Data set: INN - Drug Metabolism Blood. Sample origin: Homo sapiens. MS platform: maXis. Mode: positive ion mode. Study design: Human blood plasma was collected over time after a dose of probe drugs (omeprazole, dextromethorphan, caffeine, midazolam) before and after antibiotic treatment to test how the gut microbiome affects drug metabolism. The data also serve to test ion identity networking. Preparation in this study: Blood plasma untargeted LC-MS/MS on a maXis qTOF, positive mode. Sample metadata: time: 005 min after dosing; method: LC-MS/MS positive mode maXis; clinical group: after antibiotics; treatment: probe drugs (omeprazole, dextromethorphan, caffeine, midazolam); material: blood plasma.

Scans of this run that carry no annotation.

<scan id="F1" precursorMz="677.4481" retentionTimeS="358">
<mz_values>205.0799 246.9739 270.9867 303.0899 359.2169 361.2311 362.2365 392.7686 437.2062 639.4658 640.4641 641.4699 642.4764 675.5353</mz_values>
<intensity_values>83 62 84 69 86 294 62 62 83 67 77 999 210 76</intensity_values>
</scan>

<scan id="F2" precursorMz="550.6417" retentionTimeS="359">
<mz_values>184.8787 276.8799 295.1498 300.3452 327.1591 383.0971 392.2597 469.4483 491.3212 511.2263 515.4424 530.7757 533.4351 547.4345</mz_values>
<intensity_values>689 516 551 551 844 585 585 723 620 534 861 620 620 999</intensity_values>
</scan>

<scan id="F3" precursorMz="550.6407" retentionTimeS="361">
<mz_values>124.8691 129.0541 163.1134 171.0969 235.1077 251.1932 275.1239 325.1373 346.1818 488.3149 498.3727 532.4315 533.4533 535.5253</mz_values>
<intensity_values>441 372 500 383 430 407 546 523 383 383 407 464 999 767</intensity_values>
</scan>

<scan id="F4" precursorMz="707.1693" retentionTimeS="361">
<mz_values>224.0660 285.0182 288.0000 355.0765 357.0743 360.9972 371.1043 372.1023 373.0992 445.1116 446.7029 637.5735 705.5178 707.1736</mz_values>
<intensity_values>28 33 28 30 33 35 40 56 85 29 38 29 30 999</intensity_values>
</scan>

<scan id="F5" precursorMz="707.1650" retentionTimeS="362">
<mz_values>80.9464 225.0430 299.0711 342.0169 355.0682 356.0823 357.0658 371.1011 373.1010 374.0979 429.0923 431.0746 432.0896 707.1712</mz_values>
<intensity_values>26 32 35 28 36 42 32 42 56 24 43 37 24 999</intensity_values>
</scan>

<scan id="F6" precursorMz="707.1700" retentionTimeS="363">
<mz_values>224.0693 225.0659 281.0492 287.0038 342.7554 355.0757 357.0650 372.1071 373.0957 374.1035 431.0927 523.1553 646.8195 707.1669</mz_values>
<intensity_values>23 23 24 22 20 21 25 35 55 22 35 19 23 999</intensity_values>
</scan>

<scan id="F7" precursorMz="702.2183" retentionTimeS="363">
<mz_values>223.0667 281.0495 285.0095 297.0909 299.0625 341.0202 355.0718 356.0683 371.1038 375.0928 429.0890 445.1230 663.4557 699.4753</mz_values>
<intensity_values>160 268 196 207 201 179 441 188 999 174 348 218 243 149</intensity_values>
</scan>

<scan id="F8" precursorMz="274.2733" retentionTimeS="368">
<mz_values>163.1520 247.8845 274.2741</mz_values>
<intensity_values>80 105 999</intensity_values>
</scan>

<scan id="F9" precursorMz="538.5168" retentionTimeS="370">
<mz_values>80.9453 133.1022 281.2990 282.2806 283.2851 284.2839 299.3065 300.3069 301.3112 310.3101 372.7497 400.9802 489.8015 520.5209</mz_values>
<intensity_values>40 20 210 999 185 40 456 46 33 21 20 19 41 20</intensity_values>
</scan>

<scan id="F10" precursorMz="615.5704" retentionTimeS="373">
<mz_values>172.0144 228.1994 249.0022 252.1425 267.9372 287.9511 303.9108 339.2373 340.8883 342.7787 352.7302 401.0600 535.4399 559.5314</mz_values>
<intensity_values>687 589 933 605 671 769 540 999 720 557 605 786 573 687</intensity_values>
</scan>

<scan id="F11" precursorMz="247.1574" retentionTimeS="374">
<mz_values>80.9508 124.0872 125.0922 135.9695 148.0882 189.1129 207.1446 217.8926 237.8846</mz_values>
<intensity_values>41 999 202 74 129 82 80 59 69</intensity_values>
</scan>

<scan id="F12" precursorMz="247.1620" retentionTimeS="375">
<mz_values>80.9463 84.1002 124.0870 125.0890 126.0938 145.9697 148.0909 159.9942 163.9614 165.1002 206.1425</mz_values>
<intensity_values>69 66 999 117 80 55 75 40 53 66 93</intensity_values>
</scan>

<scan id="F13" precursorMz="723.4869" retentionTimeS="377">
<mz_values>342.7765 400.2239 439.2074 495.2736 551.3234 552.3337 607.3943 608.3798 635.4249 663.4603 664.4571 685.4350 686.4376 688.4573</mz_values>
<intensity_values>39 32 49 46 44 50 100 42 23 99 125 999 300 24</intensity_values>
</scan>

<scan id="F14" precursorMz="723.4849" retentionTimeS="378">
<mz_values>439.1967 495.2661 495.9093 497.2631 551.3286 607.3888 609.3866 663.4523 664.4664 665.4725 685.4359 686.3510 686.4382 703.4418</mz_values>
<intensity_values>17 39 18 19 111 92 16 100 63 22 999 20 310 22</intensity_values>
</scan>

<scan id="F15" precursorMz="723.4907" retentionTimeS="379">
<mz_values>383.1443 439.2014 440.2055 495.2635 496.2675 551.3237 556.3487 607.3906 663.4604 664.4573 685.3351 685.4348 686.4382 687.4390</mz_values>
<intensity_values>24 37 26 71 41 63 18 88 159 38 20 999 346 41</intensity_values>
</scan>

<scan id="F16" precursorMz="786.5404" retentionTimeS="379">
<mz_values>124.0864 256.8241 316.9770 551.3203 553.3209 607.4042 608.3940 615.9890 663.4630 664.4678 675.4224 680.3936 698.4149 728.4353</mz_values>
<intensity_values>999 156 106 156 124 156 130 118 127 280 177 141 115 103</intensity_values>
</scan>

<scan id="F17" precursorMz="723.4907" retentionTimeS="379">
<mz_values>388.8476 439.1914 494.3171 495.2715 551.3295 552.3333 607.3981 608.3818 663.4518 664.4608 665.4612 685.4365 686.4385 687.4466</mz_values>
<intensity_values>23 19 18 119 117 77 76 17 150 83 41 999 470 77</intensity_values>
</scan>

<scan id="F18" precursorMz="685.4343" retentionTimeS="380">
<mz_values>625.9901 685.4365</mz_values>
<intensity_values>6 999</intensity_values>
</scan>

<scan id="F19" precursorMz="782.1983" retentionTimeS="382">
<mz_values>79.9526 206.8979 338.9310 342.7557 355.0688 373.0582 391.8543 432.0914 445.7070 471.1794 664.4446 703.9762 778.5496 782.1876</mz_values>
<intensity_values>149 185 161 138 201 142 165 142 153 153 142 142 142 999</intensity_values>
</scan>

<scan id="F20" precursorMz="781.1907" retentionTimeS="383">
<mz_values>266.9971 282.0622 299.0670 301.0833 355.0775 356.0646 371.1089 372.0939 373.0938 446.1231 447.1171 449.1244 555.3099 781.1885</mz_values>
<intensity_values>45 37 68 40 57 50 106 68 93 75 45 45 42 999</intensity_values>
</scan>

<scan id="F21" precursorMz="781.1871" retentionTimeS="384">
<mz_values>286.0114 299.0672 355.0759 356.0785 357.0692 359.0320 371.1065 372.1041 373.0934 429.0875 448.1197 506.1021 551.3312 781.1889</mz_values>
<intensity_values>26 46 34 59 26 46 86 48 82 27 41 26 42 999</intensity_values>
</scan>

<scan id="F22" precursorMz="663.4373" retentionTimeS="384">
<mz_values>101.0692 314.8969 327.0802 384.1476 432.6981 439.2022 495.2658 496.2685 551.3261 552.3365 553.3611 607.3936 608.3864 609.4081</mz_values>
<intensity_values>77 78 145 87 87 334 999 270 390 335 83 623 128 78</intensity_values>
</scan>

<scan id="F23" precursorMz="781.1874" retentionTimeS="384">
<mz_values>223.0671 285.0156 298.0825 299.0613 326.9858 355.0728 357.0655 371.0998 372.1023 373.0959 441.0570 445.1133 446.1295 781.1874</mz_values>
<intensity_values>106 37 43 49 51 51 116 66 69 46 43 40 54 999</intensity_values>
</scan>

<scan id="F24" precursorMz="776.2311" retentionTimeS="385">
<mz_values>158.9746 223.0660 281.0519 297.0835 299.0607 341.0164 355.0667 356.0758 357.0654 371.1052 372.1037 429.0930 430.0863 445.1216</mz_values>
<intensity_values>271 432 398 335 364 456 451 514 364 999 223 306 291 708</intensity_values>
</scan>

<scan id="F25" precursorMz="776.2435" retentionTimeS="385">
<mz_values>88.0502 223.0621 258.8196 267.0006 281.0532 299.0617 355.0668 371.1008 373.1116 445.1260 447.1162 504.1174 629.8417 663.4706</mz_values>
<intensity_values>422 268 268 416 422 422 999 704 268 449 275 483 282 483</intensity_values>
</scan>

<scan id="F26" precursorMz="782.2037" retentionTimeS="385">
<mz_values>80.9466 124.0868 158.9756 253.1151 283.1153 356.0228 357.0249 357.0731 402.7252 410.7500 535.8470 637.4870 767.6039 782.1934</mz_values>
<intensity_values>245 126 126 130 145 134 165 234 138 134 134 161 161 999</intensity_values>
</scan>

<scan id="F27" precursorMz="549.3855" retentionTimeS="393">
<mz_values>176.9398 196.8645 198.9891 216.9162 223.8861 267.1287 311.3029 373.2305 411.7184 421.7513 515.4625 517.5049 547.4845 549.3904</mz_values>
<intensity_values>185 185 165 248 185 210 191 255 185 223 350 223 286 999</intensity_values>
</scan>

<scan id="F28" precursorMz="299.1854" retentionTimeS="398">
<mz_values>80.9468 90.9770 107.9648 111.9803 113.0973 162.9121 184.8924 198.2320 200.9545 237.0056 253.1784 258.1223 297.1805 299.1848</mz_values>
<intensity_values>65 57 34 26 32 33 68 25 21 25 45 30 27 999</intensity_values>
</scan>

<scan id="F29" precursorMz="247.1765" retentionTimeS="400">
<mz_values>80.9461 114.9977 124.0581 124.0881 125.0904 126.0496 148.0810 165.1174 207.1401</mz_values>
<intensity_values>52 52 26 999 136 32 55 31 36</intensity_values>
</scan>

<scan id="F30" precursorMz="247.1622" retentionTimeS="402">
<mz_values>111.0407 124.0882 125.0911 132.9885 148.0862 165.1151 186.9773 194.8752 206.1374 212.8798</mz_values>
<intensity_values>36 999 64 67 53 105 43 46 114 38</intensity_values>
</scan>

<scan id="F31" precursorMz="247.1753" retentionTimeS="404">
<mz_values>80.9448 107.9653 124.0876 125.0896 126.0659 206.1458 240.8803</mz_values>
<intensity_values>82 53 999 163 40 77 32</intensity_values>
</scan>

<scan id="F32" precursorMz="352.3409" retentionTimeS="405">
<mz_values>75.0245 80.9507 91.0554 93.0376 95.0892 180.1557 200.8626 231.2192 270.9985 311.3214 329.3238 330.3198 331.3345 352.3375</mz_values>
<intensity_values>260 117 107 209 138 94 143 135 102 189 999 117 138 887</intensity_values>
</scan>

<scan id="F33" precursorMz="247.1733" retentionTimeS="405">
<mz_values>95.9439 103.1191 124.0659 124.0870 125.0916 126.0940 129.9398 148.0841 189.1128 190.1212 206.1375 240.8681</mz_values>
<intensity_values>111 57 129 999 92 63 63 51 104 55 92 63</intensity_values>
</scan>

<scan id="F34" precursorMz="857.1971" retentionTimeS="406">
<mz_values>165.9271 179.1749 264.8535 270.9702 282.0582 306.9061 331.1786 333.2688 401.2419 428.2733 452.7701 774.0301 855.1992 857.2006</mz_values>
<intensity_values>98 103 122 95 98 98 108 106 106 90 108 106 999 706</intensity_values>
</scan>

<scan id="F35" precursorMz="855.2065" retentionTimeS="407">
<mz_values>202.0101 225.0509 301.0614 355.0744 371.1050 372.1063 373.0960 429.0904 430.0862 445.1267 446.1162 447.1111 818.2213 855.2042</mz_values>
<intensity_values>64 64 85 256 242 98 124 83 219 87 136 71 61 999</intensity_values>
</scan>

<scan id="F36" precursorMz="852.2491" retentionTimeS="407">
<mz_values>223.0632 267.0014 297.0868 299.0604 341.0222 355.0682 356.0711 357.0656 359.0269 371.1024 372.1050 445.1262 447.1186 850.2355</mz_values>
<intensity_values>227 141 343 365 229 789 363 242 296 999 252 513 493 138</intensity_values>
</scan>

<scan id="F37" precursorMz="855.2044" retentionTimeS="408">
<mz_values>241.0852 285.0063 341.0174 355.0356 355.0728 356.0754 357.0709 371.1010 372.1042 372.9381 373.0958 445.1260 490.9824 855.2053</mz_values>
<intensity_values>77 75 120 71 228 213 94 277 87 68 187 74 71 999</intensity_values>
</scan>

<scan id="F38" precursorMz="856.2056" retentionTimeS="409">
<mz_values>82.9421 194.1158 344.0296 355.0728 359.0637 371.1095 372.1054 373.0446 373.1135 405.8338 666.8546 688.6695 853.9702 856.2076</mz_values>
<intensity_values>87 113 116 87 92 121 121 89 95 97 110 89 105 999</intensity_values>
</scan>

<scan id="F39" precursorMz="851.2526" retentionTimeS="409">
<mz_values>299.0639 341.0181 355.0712 358.0668 359.0289 371.1035 372.1025 373.0910 429.0939 431.0825 445.1218 446.1231 503.1019 561.5641</mz_values>
<intensity_values>454 272 800 220 311 999 307 300 367 238 335 353 185 175</intensity_values>
</scan>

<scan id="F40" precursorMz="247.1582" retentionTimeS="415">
<mz_values>80.9455 123.9429 124.0874 125.0923 128.9667 129.9410 131.9339 135.9710 149.0997 186.9970 189.1118 206.1324 207.1502 223.9097</mz_values>
<intensity_values>339 38 999 148 36 57 31 52 24 30 36 80 50 39</intensity_values>
</scan>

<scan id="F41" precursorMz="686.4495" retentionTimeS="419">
<mz_values>202.8533 222.8463 315.9365 341.8912 342.7773 346.8746 374.2007 429.0548 457.7122 510.6883 617.3433 628.0024 682.9971 686.4395</mz_values>
<intensity_values>205 218 205 199 275 199 256 230 211 224 211 205 211 999</intensity_values>
</scan>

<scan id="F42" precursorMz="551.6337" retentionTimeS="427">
<mz_values>80.9453 90.9746 174.0615 218.9140 222.1192 321.2386 361.7834 381.2851 384.8344 504.9674 509.0165 529.3878 548.9626 551.6346</mz_values>
<intensity_values>59 74 59 61 63 59 65 65 67 81 68 63 61 999</intensity_values>
</scan>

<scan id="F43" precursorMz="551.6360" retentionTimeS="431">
<mz_values>129.9904 132.9897 142.9386 158.9651 245.0133 252.8686 256.8901 287.9691 291.8585 329.1070 437.8741 505.4884 518.9888 551.6323</mz_values>
<intensity_values>85 81 121 129 95 91 70 81 70 72 78 78 74 999</intensity_values>
</scan>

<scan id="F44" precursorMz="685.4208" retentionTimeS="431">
<mz_values>80.9454 164.9216 267.0901 282.1071 342.8665 398.9651 469.7758 565.0966 569.3777 570.3920 633.4703 647.5205 653.5496 669.6721</mz_values>
<intensity_values>624 678 571 660 749 892 606 606 874 606 624 999 696 589</intensity_values>
</scan>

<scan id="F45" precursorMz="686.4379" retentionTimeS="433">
<mz_values>151.0364 206.8944 216.9313 258.9392 266.8409 298.0029 327.7783 359.0279 388.8662 469.1392 551.0135 651.2360 684.2222 686.4381</mz_values>
<intensity_values>172 301 344 301 215 215 204 226 188 204 193 279 226 999</intensity_values>
</scan>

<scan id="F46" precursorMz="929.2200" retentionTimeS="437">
<mz_values>208.8895 223.9313 275.9475 284.9940 332.8427 344.1503 355.0646 426.8072 429.1011 570.3773 576.9715 869.1920 880.7640 929.2338</mz_values>
<intensity_values>143 114 130 126 117 114 149 146 178 136 117 117 136 999</intensity_values>
</scan>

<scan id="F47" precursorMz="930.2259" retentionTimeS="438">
<mz_values>189.0538 355.0650 356.0802 357.0568 360.0320 368.7957 371.0998 398.9952 429.0901 438.1870 542.0826 556.9037 902.9839 930.2295</mz_values>
<intensity_values>193 224 167 198 208 203 250 219 187 172 239 245 172 999</intensity_values>
</scan>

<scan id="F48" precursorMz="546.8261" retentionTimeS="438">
<mz_values>80.0996 80.9488 98.9183 135.0051 200.8613 200.9878 308.8817 362.8866 379.1649 407.1349 429.3391 459.9573 503.3402 510.3832</mz_values>
<intensity_values>636 999 749 658 840 772 636 658 636 681 590 727 931 999</intensity_values>
</scan>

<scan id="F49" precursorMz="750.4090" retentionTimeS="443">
<mz_values>216.9200 318.0454 333.8758 352.9146 387.2118 455.8793 595.8348 693.3392 695.3489 709.3892 710.3751 710.5641 711.3749 712.3707</mz_values>
<intensity_values>242 122 122 111 151 117 143 250 134 999 507 111 941 119</intensity_values>
</scan>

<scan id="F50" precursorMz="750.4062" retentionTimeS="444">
<mz_values>165.9279 226.9586 283.8161 299.0370 387.2200 432.1166 527.4221 680.8403 693.3477 695.3378 709.3783 710.3773 711.3825 712.3771</mz_values>
<intensity_values>63 80 72 68 80 63 77 63 207 80 999 479 375 118</intensity_values>
</scan>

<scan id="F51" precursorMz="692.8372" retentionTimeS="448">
<mz_values>158.9626 159.9686 216.9294 218.9194 218.9679 226.9547 336.9270 360.9839 399.8840 420.8849 422.8894 488.7694 622.9916 690.4924</mz_values>
<intensity_values>110 90 287 219 97 999 113 132 129 148 284 135 132 113</intensity_values>
</scan>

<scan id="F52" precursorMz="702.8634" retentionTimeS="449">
<mz_values>158.9655 223.9141 226.8736 226.9532 238.9575 272.1491 291.9054 294.8685 359.8990 362.9273 363.9349 430.9155 488.8859 566.9019</mz_values>
<intensity_values>300 65 74 999 65 99 80 104 71 320 125 768 65 164</intensity_values>
</scan>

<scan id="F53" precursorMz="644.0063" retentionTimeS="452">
<mz_values>171.9458 184.9901 226.9586 248.8963 264.8067 384.8820 389.4218 415.2361 456.2416 505.8431 523.3081 598.7554 636.6756 644.0093</mz_values>
<intensity_values>105 86 105 102 120 114 166 145 96 120 117 102 130 999</intensity_values>
</scan>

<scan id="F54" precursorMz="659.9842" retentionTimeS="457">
<mz_values>210.9725 266.9079 282.8912 288.9192 544.2181 549.7487 563.0437 572.7132 591.2113 594.1349 606.7532 628.7432 637.9478 659.9831</mz_values>
<intensity_values>56 70 82 72 59 85 65 60 58 61 60 58 86 999</intensity_values>
</scan>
